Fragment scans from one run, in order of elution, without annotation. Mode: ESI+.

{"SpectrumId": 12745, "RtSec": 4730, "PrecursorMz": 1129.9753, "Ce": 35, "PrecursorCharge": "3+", "mz": [958.6521, 1041.6846, 1050.9150, 1180.7333, 1209.9800, 1282.9889, 1364.9283, 1440.7223, 1458.1759, 1458.8348], "intensity": [256, 372, 276, 298, 255, 310, 392, 282, 342, 999]}

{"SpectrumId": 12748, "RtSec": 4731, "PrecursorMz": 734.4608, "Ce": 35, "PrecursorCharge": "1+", "mz": [317.3025, 491.3195, 501.5356, 510.8497, 556.2596, 590.3066, 654.3849, 675.2266, 678.9942, 717.4588], "intensity": [190, 920, 239, 308, 223, 155, 160, 175, 161, 999]}

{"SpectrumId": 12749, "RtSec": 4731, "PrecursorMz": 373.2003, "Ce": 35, "mz": [267.2564, 273.1774, 283.2681, 284.3568, 303.3345, 311.1327, 327.2447, 344.9478, 355.3901, 363.6799], "intensity": [180, 255, 643, 197, 180, 415, 325, 317, 999, 190]}

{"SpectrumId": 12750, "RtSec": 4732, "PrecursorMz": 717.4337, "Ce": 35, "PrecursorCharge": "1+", "mz": [520.3521, 533.3646, 546.4390, 552.4997, 564.0536, 565.1445, 685.2006, 694.3873, 699.0209, 699.6507], "intensity": [715, 186, 429, 416, 999, 148, 237, 461, 250, 237]}

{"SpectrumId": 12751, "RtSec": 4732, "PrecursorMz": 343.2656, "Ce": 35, "mz": [148.9607, 150.1019, 151.0742, 193.0665, 243.0782, 244.1375, 245.2117, 287.1300, 314.3033, 325.1994], "intensity": [61, 101, 40, 30, 85, 145, 180, 39, 38, 999]}

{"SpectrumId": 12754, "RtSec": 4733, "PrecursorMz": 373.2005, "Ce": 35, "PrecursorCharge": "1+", "mz": [149.1230, 178.8877, 223.0624, 283.2755, 312.6879, 313.3631, 330.1094, 345.3431, 355.3765, 363.9078], "intensity": [265, 113, 156, 560, 229, 279, 131, 211, 999, 305]}

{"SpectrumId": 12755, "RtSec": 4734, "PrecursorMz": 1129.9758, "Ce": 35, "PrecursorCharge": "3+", "mz": [1050.7438, 1070.5872, 1112.0825, 1118.1304, 1180.9208, 1282.8800, 1283.8413, 1364.4150, 1458.3798, 1459.2479], "intensity": [747, 335, 329, 304, 329, 475, 600, 443, 736, 999]}

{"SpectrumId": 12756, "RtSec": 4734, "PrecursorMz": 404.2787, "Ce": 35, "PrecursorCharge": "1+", "mz": [233.1677, 243.1512, 323.2996, 340.6776, 341.2821, 358.0720, 358.9850, 385.4030, 387.2933, 394.8373], "intensity": [92, 41, 93, 111, 999, 45, 254, 37, 65, 37]}

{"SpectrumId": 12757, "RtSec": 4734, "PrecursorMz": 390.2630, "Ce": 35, "mz": [183.1491, 290.7212, 308.1598, 312.8079, 331.0824, 341.1928, 344.0751, 359.0963, 372.6861, 373.7478], "intensity": [366, 355, 312, 337, 420, 999, 477, 799, 732, 512]}

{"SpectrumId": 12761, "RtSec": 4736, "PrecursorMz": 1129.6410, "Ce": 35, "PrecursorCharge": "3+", "mz": [805.7104, 1051.6838, 1209.5594, 1282.7405, 1283.8372, 1364.1260, 1401.0748, 1408.5514, 1458.5920, 1459.4524], "intensity": [358, 319, 783, 943, 653, 342, 327, 464, 999, 545]}

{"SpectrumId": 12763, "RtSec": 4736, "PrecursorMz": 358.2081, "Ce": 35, "mz": [106.1244, 322.2249, 340.3787], "intensity": [23, 23, 999]}

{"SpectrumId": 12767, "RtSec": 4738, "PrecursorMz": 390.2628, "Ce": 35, "mz": [120.9885, 297.2682, 313.1400, 341.2577, 347.1583, 358.6954, 371.2416, 372.3487, 373.2669, 381.6947], "intensity": [83, 107, 91, 999, 92, 425, 136, 435, 158, 165]}

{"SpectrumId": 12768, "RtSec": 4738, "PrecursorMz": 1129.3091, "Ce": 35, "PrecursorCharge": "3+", "mz": [1051.0116, 1112.5067, 1181.0553, 1283.5311, 1284.2865, 1365.4154, 1408.5062, 1440.7950, 1458.6300, 1459.4470], "intensity": [628, 325, 467, 999, 277, 237, 229, 267, 618, 783]}

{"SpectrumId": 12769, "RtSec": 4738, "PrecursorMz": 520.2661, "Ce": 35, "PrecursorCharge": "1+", "mz": [183.9731, 271.1011, 272.0680, 335.3158, 433.9304, 502.2410], "intensity": [120, 91, 146, 999, 51, 197]}

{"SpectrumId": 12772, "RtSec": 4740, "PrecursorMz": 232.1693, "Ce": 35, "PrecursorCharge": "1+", "mz": [93.0072, 104.9561, 110.9195, 121.9420], "intensity": [36, 108, 999, 277]}

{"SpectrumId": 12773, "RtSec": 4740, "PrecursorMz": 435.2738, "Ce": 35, "mz": [147.0648, 175.1230, 217.2211, 235.2109, 253.2057, 271.0913, 273.0099, 389.3288, 398.9648, 417.0270], "intensity": [120, 48, 149, 258, 499, 997, 37, 38, 50, 999]}

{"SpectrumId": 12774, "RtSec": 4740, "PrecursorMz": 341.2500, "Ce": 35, "mz": [149.0255, 177.0807, 191.1565, 217.0835, 233.0630, 243.1721, 267.1783, 281.2181, 285.1535, 323.1611], "intensity": [993, 187, 280, 160, 66, 947, 81, 67, 142, 999]}

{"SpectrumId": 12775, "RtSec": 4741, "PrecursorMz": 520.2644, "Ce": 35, "mz": [184.0310, 271.0461, 272.1412, 335.2036, 434.3129, 502.2182], "intensity": [194, 74, 93, 999, 26, 241]}

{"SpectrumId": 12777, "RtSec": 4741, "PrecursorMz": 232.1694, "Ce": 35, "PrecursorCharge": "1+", "mz": [68.9317, 92.9273, 104.9725, 110.9404, 121.9425], "intensity": [22, 33, 124, 999, 297]}

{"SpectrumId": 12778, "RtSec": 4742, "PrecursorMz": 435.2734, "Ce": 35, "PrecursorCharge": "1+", "mz": [147.0509, 165.0214, 184.9332, 217.0244, 235.1603, 253.2217, 271.0444, 377.2760, 416.0814, 417.1254], "intensity": [62, 39, 35, 141, 274, 518, 999, 50, 44, 848]}

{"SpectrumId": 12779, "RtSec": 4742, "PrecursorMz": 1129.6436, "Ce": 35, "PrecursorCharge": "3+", "mz": [752.4201, 958.7096, 1050.5801, 1059.9661, 1103.7489, 1180.8530, 1209.5320, 1282.8224, 1286.4120, 1458.4117], "intensity": [189, 190, 533, 296, 321, 300, 197, 308, 472, 999]}

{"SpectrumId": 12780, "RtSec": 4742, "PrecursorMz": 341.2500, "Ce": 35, "mz": [149.0036, 177.0523, 191.0746, 217.1736, 241.2369, 243.1542, 267.1444, 281.2369, 285.1911, 323.2631], "intensity": [883, 172, 268, 131, 57, 884, 76, 59, 135, 999]}

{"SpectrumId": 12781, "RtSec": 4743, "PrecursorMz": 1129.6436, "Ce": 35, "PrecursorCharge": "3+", "mz": [340.4413, 822.2301, 958.0854, 1050.5654, 1209.5012, 1273.8066, 1399.4750, 1407.9729, 1440.3677, 1496.9794], "intensity": [435, 376, 543, 657, 508, 535, 819, 518, 999, 320]}

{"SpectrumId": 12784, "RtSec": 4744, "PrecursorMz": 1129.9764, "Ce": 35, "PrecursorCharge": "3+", "mz": [958.6449, 1041.9224, 1050.7054, 1180.8872, 1282.6006, 1365.6051, 1440.3163, 1441.0624, 1458.6243, 1459.4833], "intensity": [253, 274, 338, 263, 506, 254, 527, 599, 999, 363]}

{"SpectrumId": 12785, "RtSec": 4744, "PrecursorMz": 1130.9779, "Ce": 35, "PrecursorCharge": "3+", "mz": [994.7271, 1050.8918, 1209.4158, 1210.2415, 1282.9089, 1283.8414, 1289.3419, 1364.7994, 1440.8724, 1458.7704], "intensity": [751, 293, 495, 438, 448, 341, 282, 386, 614, 999]}

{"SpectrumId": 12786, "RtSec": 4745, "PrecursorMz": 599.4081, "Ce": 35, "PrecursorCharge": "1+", "mz": [203.1745, 221.1990, 299.3342, 391.4387, 419.3940, 427.3760, 507.5176, 525.2802, 563.3880, 581.4535], "intensity": [178, 999, 107, 296, 116, 245, 429, 87, 114, 514]}

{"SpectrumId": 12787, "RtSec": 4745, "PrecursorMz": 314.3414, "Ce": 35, "mz": [296.3543, 297.2911], "intensity": [999, 24]}

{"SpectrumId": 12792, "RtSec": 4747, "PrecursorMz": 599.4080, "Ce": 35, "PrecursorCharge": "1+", "mz": [203.1597, 221.1314, 247.2390, 299.2204, 365.1718, 391.4103, 419.3519, 427.3741, 507.3154, 581.3033], "intensity": [123, 999, 115, 156, 122, 495, 213, 164, 514, 786]}

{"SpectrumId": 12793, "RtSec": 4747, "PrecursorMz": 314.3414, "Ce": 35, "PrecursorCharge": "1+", "mz": [296.3681, 297.2866], "intensity": [999, 40]}

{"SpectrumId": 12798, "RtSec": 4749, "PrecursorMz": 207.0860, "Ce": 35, "mz": [89.0108, 129.0271, 132.9932, 145.1084, 146.9905, 151.0611, 176.0325, 177.1025, 188.9807, 192.0797], "intensity": [205, 242, 502, 231, 322, 891, 617, 165, 999, 154]}

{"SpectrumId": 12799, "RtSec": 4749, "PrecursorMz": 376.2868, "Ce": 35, "mz": [185.9178, 263.1419, 298.1356, 316.0297, 319.1595, 320.1613, 332.8240, 341.2300, 358.2497, 359.3208], "intensity": [139, 100, 226, 98, 146, 347, 235, 231, 999, 278]}

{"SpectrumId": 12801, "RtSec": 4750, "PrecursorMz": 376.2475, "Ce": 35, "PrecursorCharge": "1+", "mz": [262.0461, 263.1497, 305.7341, 320.1834, 325.2633, 341.2013, 354.2450, 357.6958, 361.0571, 366.9155], "intensity": [296, 222, 320, 999, 184, 420, 186, 366, 216, 340]}

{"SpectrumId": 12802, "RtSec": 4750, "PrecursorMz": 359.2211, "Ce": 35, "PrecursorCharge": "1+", "mz": [149.8083, 204.1361, 260.1346, 265.3106, 304.1977, 314.7404, 324.3820, 332.6863, 341.4207, 342.2485], "intensity": [57, 57, 124, 68, 156, 91, 95, 55, 566, 999]}

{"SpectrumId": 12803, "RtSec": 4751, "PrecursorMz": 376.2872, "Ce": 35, "mz": [270.1019, 319.3348, 320.2505, 325.1431, 327.3182, 329.7092, 341.1703, 357.3003, 358.0938, 359.0844], "intensity": [232, 306, 963, 163, 208, 325, 475, 325, 999, 372]}

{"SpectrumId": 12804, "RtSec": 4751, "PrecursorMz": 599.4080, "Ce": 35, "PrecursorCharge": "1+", "mz": [221.0965, 222.1699, 391.2477, 392.3348, 420.3346, 427.3755, 507.2476, 508.1547, 564.3478, 582.4082], "intensity": [999, 681, 197, 516, 200, 235, 214, 586, 241, 889]}

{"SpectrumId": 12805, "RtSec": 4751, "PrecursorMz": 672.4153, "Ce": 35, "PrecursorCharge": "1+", "mz": [293.3660, 323.1021, 475.4999, 510.1768, 524.7332, 591.1349, 598.2027, 626.3089, 637.2498, 654.9120], "intensity": [532, 374, 999, 821, 353, 453, 683, 379, 474, 489]}

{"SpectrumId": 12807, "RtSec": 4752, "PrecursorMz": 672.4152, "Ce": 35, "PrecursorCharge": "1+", "mz": [313.0053, 331.3656, 406.6996, 551.1634, 553.9831, 591.0320, 629.0866, 653.4432, 654.1329, 663.8660], "intensity": [328, 477, 266, 272, 275, 563, 257, 459, 999, 292]}

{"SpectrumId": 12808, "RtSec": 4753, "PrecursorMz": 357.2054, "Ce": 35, "mz": [165.0236, 203.0102, 257.1797, 269.1548, 282.3041, 283.1736, 312.8493, 321.2346, 327.3399, 339.2590], "intensity": [95, 47, 41, 37, 51, 99, 37, 106, 50, 999]}

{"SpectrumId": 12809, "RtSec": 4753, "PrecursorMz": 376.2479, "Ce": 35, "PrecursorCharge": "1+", "mz": [261.9243, 264.1381, 319.2126, 320.1609, 326.9243, 329.9641, 331.1440, 341.2925, 357.2346, 358.3948], "intensity": [188, 174, 329, 950, 178, 158, 171, 200, 260, 999]}

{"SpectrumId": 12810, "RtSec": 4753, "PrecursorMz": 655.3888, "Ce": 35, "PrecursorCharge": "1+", "mz": [313.0240, 467.3951, 475.4956, 523.2272, 581.5878, 593.5500, 608.8087, 619.3555, 636.5781, 637.4778], "intensity": [302, 237, 211, 170, 416, 218, 272, 189, 529, 999]}

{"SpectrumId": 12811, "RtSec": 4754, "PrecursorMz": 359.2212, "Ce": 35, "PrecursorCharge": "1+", "mz": [154.0309, 161.0090, 167.0281, 176.9813, 191.9645, 223.2129, 265.1604, 296.3599, 306.6796, 342.2524], "intensity": [56, 74, 60, 145, 66, 108, 59, 80, 88, 999]}

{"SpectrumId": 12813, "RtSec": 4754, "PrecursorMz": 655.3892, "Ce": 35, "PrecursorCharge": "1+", "mz": [367.1544, 551.3570, 563.7216, 565.5759, 567.3354, 595.2828, 609.0920, 627.4663, 636.7662, 637.4424], "intensity": [273, 189, 232, 216, 325, 205, 289, 194, 534, 999]}

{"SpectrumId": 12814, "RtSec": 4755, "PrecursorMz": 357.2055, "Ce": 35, "mz": [149.1419, 165.1771, 177.1118, 217.2212, 255.2549, 257.1223, 283.0748, 325.3393, 339.2423, 348.1415], "intensity": [38, 108, 68, 45, 46, 52, 75, 51, 999, 55]}

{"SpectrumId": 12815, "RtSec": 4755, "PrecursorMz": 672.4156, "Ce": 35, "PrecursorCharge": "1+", "mz": [300.2653, 311.2173, 411.6720, 483.2518, 541.2055, 599.4102, 627.4354, 637.3691, 654.3914, 655.6030], "intensity": [402, 455, 540, 999, 471, 456, 774, 424, 686, 442]}

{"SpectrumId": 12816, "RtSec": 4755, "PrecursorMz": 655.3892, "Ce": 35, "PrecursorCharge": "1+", "mz": [371.0444, 412.3261, 522.3178, 554.6207, 575.6344, 609.1505, 610.3342, 621.0045, 637.8138, 638.5984], "intensity": [729, 404, 648, 509, 421, 672, 936, 612, 586, 999]}

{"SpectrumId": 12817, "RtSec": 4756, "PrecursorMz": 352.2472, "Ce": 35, "mz": [122.9182, 208.2070, 258.2643, 276.2730, 277.2832, 293.2420, 310.2161, 311.2399, 316.2108, 334.3047], "intensity": [99, 57, 52, 47, 51, 47, 115, 96, 137, 999]}

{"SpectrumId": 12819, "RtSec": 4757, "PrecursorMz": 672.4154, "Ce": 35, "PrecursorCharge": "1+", "mz": [292.9474, 447.3441, 497.5322, 527.3554, 555.2747, 587.1613, 615.4126, 627.2754, 654.8653, 655.8053], "intensity": [838, 518, 637, 534, 544, 999, 704, 501, 894, 525]}

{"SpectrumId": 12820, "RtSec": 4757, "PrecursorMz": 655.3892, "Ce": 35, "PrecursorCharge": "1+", "mz": [229.2679, 383.0629, 398.2748, 556.3870, 567.3211, 575.3897, 606.0310, 611.6584, 638.2700, 639.2041], "intensity": [297, 299, 348, 309, 419, 551, 999, 720, 644, 503]}

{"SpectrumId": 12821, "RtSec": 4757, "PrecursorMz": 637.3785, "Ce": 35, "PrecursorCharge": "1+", "mz": [201.0363, 301.1157, 313.2796, 385.2982, 397.3579, 409.3056, 439.0624, 457.3080, 475.2745, 619.0259], "intensity": [27, 35, 999, 27, 39, 33, 153, 596, 118, 60]}

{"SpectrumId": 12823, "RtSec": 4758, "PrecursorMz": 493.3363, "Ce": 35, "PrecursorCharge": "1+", "mz": [329.0451, 357.7064, 393.3708, 405.4380, 419.2346, 433.3431, 435.5036, 457.1641, 475.2256, 476.5080], "intensity": [271, 240, 165, 240, 360, 325, 288, 211, 999, 195]}

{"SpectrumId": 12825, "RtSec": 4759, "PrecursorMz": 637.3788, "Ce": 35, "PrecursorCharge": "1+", "mz": [200.9789, 257.3023, 301.2632, 313.3315, 408.8555, 409.4847, 439.1952, 457.2525, 475.3210, 619.1176], "intensity": [29, 29, 55, 999, 26, 30, 140, 566, 137, 72]}

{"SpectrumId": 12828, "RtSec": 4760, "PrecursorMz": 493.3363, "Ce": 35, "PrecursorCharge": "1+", "mz": [205.1993, 347.6992, 375.1749, 433.3751, 435.2001, 451.8269, 457.3207, 469.9602, 475.1964, 476.1159], "intensity": [325, 259, 265, 366, 250, 282, 235, 422, 999, 496]}

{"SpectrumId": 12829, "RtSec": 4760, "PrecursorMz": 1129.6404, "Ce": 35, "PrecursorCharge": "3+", "mz": [867.1283, 1050.9968, 1076.2683, 1107.4468, 1112.2781, 1181.5559, 1209.5975, 1283.1100, 1365.3131, 1458.6925], "intensity": [395, 415, 290, 320, 353, 250, 326, 720, 242, 999]}

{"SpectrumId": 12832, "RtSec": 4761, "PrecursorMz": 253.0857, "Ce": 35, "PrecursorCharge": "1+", "mz": [129.0129, 150.9587, 167.0194, 178.9982, 197.1879, 211.0731, 225.1399, 234.1723, 235.2571, 238.0601], "intensity": [66, 999, 33, 31, 60, 42, 136, 62, 175, 142]}

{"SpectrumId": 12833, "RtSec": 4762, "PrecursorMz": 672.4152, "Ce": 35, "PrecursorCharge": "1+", "mz": [347.2650, 375.3603, 512.9219, 534.6735, 541.8413, 544.6505, 588.4787, 593.2406, 593.9642, 656.2026], "intensity": [999, 52, 374, 63, 60, 52, 57, 713, 294, 122]}

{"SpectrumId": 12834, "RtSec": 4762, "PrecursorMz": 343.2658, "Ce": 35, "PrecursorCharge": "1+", "mz": [307.2845, 314.3672, 325.2437], "intensity": [32, 36, 999]}

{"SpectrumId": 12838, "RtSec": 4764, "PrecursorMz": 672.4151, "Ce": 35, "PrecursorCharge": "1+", "mz": [313.1616, 327.1431, 347.3065, 503.9919, 509.3889, 512.4818, 542.4266, 593.5953, 656.4695, 657.3510], "intensity": [53, 33, 718, 32, 140, 177, 41, 999, 51, 30]}

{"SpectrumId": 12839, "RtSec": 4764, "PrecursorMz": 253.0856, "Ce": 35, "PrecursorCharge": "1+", "mz": [129.0389, 150.9873, 178.2174, 179.0332, 185.1485, 197.1276, 206.9765, 225.2213, 235.2391, 238.0428], "intensity": [155, 999, 37, 38, 41, 52, 43, 147, 133, 210]}

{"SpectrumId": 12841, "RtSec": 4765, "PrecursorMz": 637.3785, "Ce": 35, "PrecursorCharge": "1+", "mz": [208.2018, 313.2833, 314.3482, 439.1406, 440.0840, 457.3599, 458.2672, 475.1702, 476.2475, 620.4981], "intensity": [91, 686, 999, 70, 129, 265, 806, 62, 135, 61]}

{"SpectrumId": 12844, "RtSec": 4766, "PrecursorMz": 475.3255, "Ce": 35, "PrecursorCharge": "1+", "mz": [239.1259, 271.1397, 313.3085, 341.2869, 355.2626, 383.3264, 385.3418, 439.2756, 457.2509], "intensity": [30, 261, 999, 21, 26, 27, 25, 52, 226]}

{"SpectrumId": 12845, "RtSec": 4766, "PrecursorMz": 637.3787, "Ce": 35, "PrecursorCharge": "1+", "mz": [313.3060, 314.3320, 385.9241, 439.7754, 440.4335, 457.2031, 458.3111, 475.5568, 476.3151, 620.2201], "intensity": [623, 999, 43, 105, 67, 169, 678, 43, 172, 82]}

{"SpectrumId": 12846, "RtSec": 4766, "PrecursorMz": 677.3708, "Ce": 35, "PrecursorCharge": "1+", "mz": [347.2813, 365.1521, 515.4040, 516.3552], "intensity": [25, 50, 999, 152]}

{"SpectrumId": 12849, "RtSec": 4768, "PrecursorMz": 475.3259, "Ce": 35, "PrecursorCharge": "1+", "mz": [239.0694, 257.1923, 271.1481, 313.2834, 355.2288, 383.3449, 385.1721, 439.2091, 457.1505], "intensity": [40, 25, 407, 999, 36, 23, 58, 44, 280]}

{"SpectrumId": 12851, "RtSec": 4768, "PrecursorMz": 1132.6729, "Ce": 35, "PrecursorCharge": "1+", "mz": [455.0256, 598.4906, 723.0637, 727.5005, 804.6927, 841.2247, 945.5094, 970.4128, 985.1632, 1096.0486], "intensity": [999, 448, 384, 336, 551, 729, 617, 772, 944, 633]}

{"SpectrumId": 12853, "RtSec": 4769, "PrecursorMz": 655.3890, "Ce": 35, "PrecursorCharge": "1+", "mz": [387.1453, 411.3169, 426.3456, 459.1915, 467.1365, 547.4995, 583.4966, 597.5312, 639.3309, 641.6110], "intensity": [545, 435, 999, 394, 433, 400, 648, 390, 650, 380]}

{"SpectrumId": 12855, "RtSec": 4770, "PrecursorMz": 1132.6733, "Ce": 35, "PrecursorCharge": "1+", "mz": [563.8581, 794.0476, 841.5216, 895.4447, 924.9611, 969.9541, 1052.8428, 1089.3376, 1114.2742], "intensity": [263, 999, 530, 617, 923, 865, 346, 227, 950]}

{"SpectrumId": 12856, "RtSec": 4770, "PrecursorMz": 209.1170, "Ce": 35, "mz": [168.0030, 177.0584, 181.1014, 194.0243], "intensity": [352, 79, 111, 999]}

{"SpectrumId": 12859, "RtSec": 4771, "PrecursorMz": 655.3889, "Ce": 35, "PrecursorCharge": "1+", "mz": [263.0195, 333.0566, 397.3792, 409.1836, 419.3805, 469.3820, 526.6614, 565.3649, 590.3896, 639.3613], "intensity": [468, 530, 359, 437, 337, 617, 459, 470, 419, 999]}

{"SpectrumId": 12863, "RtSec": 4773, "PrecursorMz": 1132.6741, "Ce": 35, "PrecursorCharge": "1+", "mz": [877.5634, 1005.3413, 1089.3196], "intensity": [252, 904, 999]}

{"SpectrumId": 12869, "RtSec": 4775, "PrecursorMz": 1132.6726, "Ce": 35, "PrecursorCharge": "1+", "mz": [427.0774, 536.5641, 814.9465, 916.4902, 935.7999, 1043.6875], "intensity": [323, 565, 999, 891, 510, 554]}

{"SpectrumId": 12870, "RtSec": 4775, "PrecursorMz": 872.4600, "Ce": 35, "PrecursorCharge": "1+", "mz": [499.5416, 583.4448, 639.3821, 657.2269, 675.3886, 710.2642, 811.0430, 819.3484, 829.4443, 840.5012], "intensity": [251, 320, 354, 812, 999, 150, 130, 268, 155, 101]}

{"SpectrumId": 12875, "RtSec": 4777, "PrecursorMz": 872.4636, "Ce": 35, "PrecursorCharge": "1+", "mz": [425.1650, 499.3116, 621.4629, 639.3281, 657.4675, 675.3333, 819.4501, 836.8798, 840.2675, 854.3873], "intensity": [82, 267, 107, 78, 470, 999, 293, 96, 80, 91]}

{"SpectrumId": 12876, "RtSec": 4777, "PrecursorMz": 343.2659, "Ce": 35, "mz": [247.1932, 307.2642, 314.3904, 324.2560, 325.2431], "intensity": [23, 43, 34, 51, 999]}

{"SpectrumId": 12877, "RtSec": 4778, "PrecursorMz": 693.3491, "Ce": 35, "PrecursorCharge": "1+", "mz": [271.1682, 435.3893, 436.8165, 491.4838, 519.2507, 531.2032, 532.1730, 657.6379, 675.2729, 684.2502], "intensity": [272, 429, 253, 341, 506, 999, 310, 263, 607, 468]}

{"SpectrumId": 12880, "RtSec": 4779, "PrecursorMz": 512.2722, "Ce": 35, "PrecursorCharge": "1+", "mz": [185.0260, 354.3120, 375.6717, 441.3838, 444.0804, 452.4543, 466.7082, 481.2960, 494.2023, 494.9034], "intensity": [531, 762, 981, 540, 689, 999, 761, 653, 813, 914]}

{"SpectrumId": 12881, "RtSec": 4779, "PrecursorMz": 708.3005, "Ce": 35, "mz": [444.2969, 528.1533, 546.1597], "intensity": [21, 137, 999]}

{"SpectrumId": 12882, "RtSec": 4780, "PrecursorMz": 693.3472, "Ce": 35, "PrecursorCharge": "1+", "mz": [272.2448, 493.1725, 515.5806, 519.2600, 531.1105, 581.6741, 601.1688, 611.5143, 657.6048, 674.9481], "intensity": [346, 529, 419, 460, 999, 318, 326, 458, 691, 476]}

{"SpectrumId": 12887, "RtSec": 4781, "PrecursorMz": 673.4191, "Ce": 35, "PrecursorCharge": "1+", "mz": [333.1141, 407.4375, 499.4125, 547.3148, 565.4176, 583.4318, 617.3097, 639.2636, 656.7280, 657.4305], "intensity": [100, 102, 525, 104, 208, 442, 118, 306, 141, 999]}

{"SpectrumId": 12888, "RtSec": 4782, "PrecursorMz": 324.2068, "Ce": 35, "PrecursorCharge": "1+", "mz": [212.0876, 268.1173], "intensity": [28, 999]}

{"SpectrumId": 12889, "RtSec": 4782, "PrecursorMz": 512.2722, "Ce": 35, "mz": [178.9318, 205.0484, 340.7060, 420.3898, 439.4647, 454.2293, 466.0924, 469.6584, 493.4913, 494.4438], "intensity": [198, 217, 218, 217, 350, 576, 278, 399, 303, 999]}

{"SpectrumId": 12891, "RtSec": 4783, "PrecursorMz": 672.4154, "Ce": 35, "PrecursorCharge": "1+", "mz": [330.9265, 423.0440, 438.0481, 440.4827, 473.5344, 475.2278, 492.7534, 637.0157, 654.1699, 654.8546], "intensity": [433, 253, 260, 249, 346, 298, 370, 743, 999, 417]}

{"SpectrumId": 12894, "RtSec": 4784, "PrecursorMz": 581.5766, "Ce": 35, "mz": [221.1447, 247.1535, 299.2291, 397.3211, 423.2152, 489.3384, 545.2430, 554.5300, 558.1343, 563.3782], "intensity": [298, 131, 129, 134, 130, 999, 173, 198, 170, 532]}

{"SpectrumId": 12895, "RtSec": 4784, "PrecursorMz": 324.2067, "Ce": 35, "mz": [212.1165, 268.1630], "intensity": [38, 999]}

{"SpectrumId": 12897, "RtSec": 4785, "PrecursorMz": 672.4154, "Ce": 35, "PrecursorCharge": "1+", "mz": [380.3012, 459.4004, 465.2596, 505.2333, 520.5492, 619.1519, 636.7763, 640.3121, 654.1138, 654.8209], "intensity": [290, 366, 246, 476, 284, 306, 245, 448, 337, 999]}

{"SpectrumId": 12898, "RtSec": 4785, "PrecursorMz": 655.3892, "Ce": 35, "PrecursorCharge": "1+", "mz": [301.2323, 397.3679, 481.1661, 491.1561, 525.3359, 595.0203, 611.4724, 623.3312, 636.5560, 637.4144], "intensity": [242, 338, 215, 356, 228, 656, 308, 617, 752, 999]}

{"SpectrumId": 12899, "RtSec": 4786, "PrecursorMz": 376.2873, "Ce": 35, "mz": [212.9030, 295.2970, 297.3282, 313.3454, 328.3119, 330.3192, 347.1292, 357.2166, 358.1396, 358.9896], "intensity": [342, 596, 291, 307, 393, 308, 700, 320, 999, 345]}

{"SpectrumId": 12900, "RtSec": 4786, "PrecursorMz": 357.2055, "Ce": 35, "mz": [165.0196, 217.1753, 257.1091, 279.0540, 283.3504, 297.1980, 314.8957, 321.1849, 329.3207, 339.3669], "intensity": [92, 52, 60, 44, 44, 62, 55, 72, 79, 999]}

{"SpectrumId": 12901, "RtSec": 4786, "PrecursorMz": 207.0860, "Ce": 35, "mz": [89.0000, 128.9431, 133.0658, 145.0621, 146.9216, 151.0165, 176.0180, 177.0927, 179.1279, 189.0490], "intensity": [254, 290, 532, 347, 193, 999, 286, 176, 111, 979]}

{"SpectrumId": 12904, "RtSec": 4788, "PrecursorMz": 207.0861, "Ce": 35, "mz": [88.9833, 128.9902, 133.0732, 145.0813, 146.9087, 150.9651, 175.9943, 177.1263, 179.0651, 189.0722], "intensity": [204, 360, 500, 309, 270, 944, 201, 176, 122, 999]}

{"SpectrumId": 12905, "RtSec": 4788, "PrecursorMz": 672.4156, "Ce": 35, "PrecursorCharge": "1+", "mz": [236.8928, 293.1440, 423.1372, 445.2344, 541.3461, 581.5784, 587.3159, 629.3032, 638.1557, 655.5257], "intensity": [437, 999, 353, 523, 471, 475, 452, 732, 617, 636]}

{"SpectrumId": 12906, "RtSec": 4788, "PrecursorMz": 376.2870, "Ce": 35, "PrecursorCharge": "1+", "mz": [170.9781, 179.9888, 205.2560, 283.2256, 313.2678, 327.2683, 328.2595, 335.3212, 351.9346, 361.0069], "intensity": [121, 127, 93, 99, 229, 999, 151, 133, 119, 103]}

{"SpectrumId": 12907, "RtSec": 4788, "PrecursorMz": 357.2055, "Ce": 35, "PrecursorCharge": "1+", "mz": [165.0125, 190.9449, 217.1548, 239.2455, 279.2742, 283.3065, 300.1592, 316.2542, 329.1603, 339.3066], "intensity": [72, 81, 32, 31, 30, 104, 27, 30, 37, 999]}

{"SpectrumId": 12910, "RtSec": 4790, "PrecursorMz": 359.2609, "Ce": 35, "mz": [191.2210, 192.8907, 201.1127, 227.0871, 259.2419, 270.9550, 301.3221, 327.2883, 330.6940, 341.3051], "intensity": [79, 32, 38, 45, 40, 32, 69, 54, 94, 999]}

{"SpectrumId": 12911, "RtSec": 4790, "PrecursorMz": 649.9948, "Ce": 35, "mz": [198.9641, 271.1071, 334.9883, 347.2074, 558.4885, 576.4785, 587.1782, 589.3591, 591.2982, 631.4972], "intensity": [307, 576, 270, 304, 323, 360, 415, 443, 377, 999]}

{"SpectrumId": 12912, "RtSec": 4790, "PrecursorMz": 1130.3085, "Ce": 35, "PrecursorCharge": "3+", "mz": [911.1360, 960.7017, 994.1875, 1047.5793, 1050.8049, 1180.3329, 1209.4066, 1283.1106, 1441.1659, 1458.8641], "intensity": [691, 695, 480, 701, 579, 396, 741, 699, 999, 848]}

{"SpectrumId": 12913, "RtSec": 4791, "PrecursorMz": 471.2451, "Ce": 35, "mz": [176.8966, 208.2575, 217.8098, 330.8463, 404.1335, 415.3474, 429.9939, 447.6531, 453.3635, 455.9395], "intensity": [128, 104, 538, 108, 116, 214, 999, 128, 331, 171]}

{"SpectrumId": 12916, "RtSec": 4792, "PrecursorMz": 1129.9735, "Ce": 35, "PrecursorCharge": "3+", "mz": [670.2307, 1050.4719, 1058.5708, 1209.6819, 1282.6080, 1283.2513, 1286.2214, 1287.3911, 1364.6703, 1470.4832], "intensity": [419, 775, 999, 729, 452, 674, 513, 485, 400, 597]}

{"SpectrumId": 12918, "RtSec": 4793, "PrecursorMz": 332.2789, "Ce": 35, "mz": [161.1343, 191.1991, 198.1960, 255.9088, 281.3191, 297.1668, 303.9573, 314.1904, 315.1202, 323.0870], "intensity": [65, 380, 81, 73, 74, 431, 120, 999, 272, 78]}

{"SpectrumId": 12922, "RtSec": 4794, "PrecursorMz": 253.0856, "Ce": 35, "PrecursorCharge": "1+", "mz": [129.0140, 150.9821, 152.0040, 179.0593, 197.1021, 207.2229, 225.2095, 235.2638, 238.0746, 239.0396], "intensity": [104, 999, 43, 66, 64, 68, 117, 138, 144, 46]}

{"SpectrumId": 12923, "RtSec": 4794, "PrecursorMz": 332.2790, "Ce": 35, "mz": [191.1552, 240.0981, 275.0407, 279.1077, 290.2360, 291.1648, 297.1265, 304.1963, 314.3142, 315.1291], "intensity": [388, 135, 106, 116, 77, 142, 999, 83, 589, 219]}

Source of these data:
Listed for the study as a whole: Petroselinum crispum, blank sample
MS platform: LTQ-FT (Thermo Fisher Scientific)
Run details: treatment: greenhouse grown, 34S labeled; cultivar: Paramount; tissue: shoot
Project: LC-MS analysis of parsley
Accession: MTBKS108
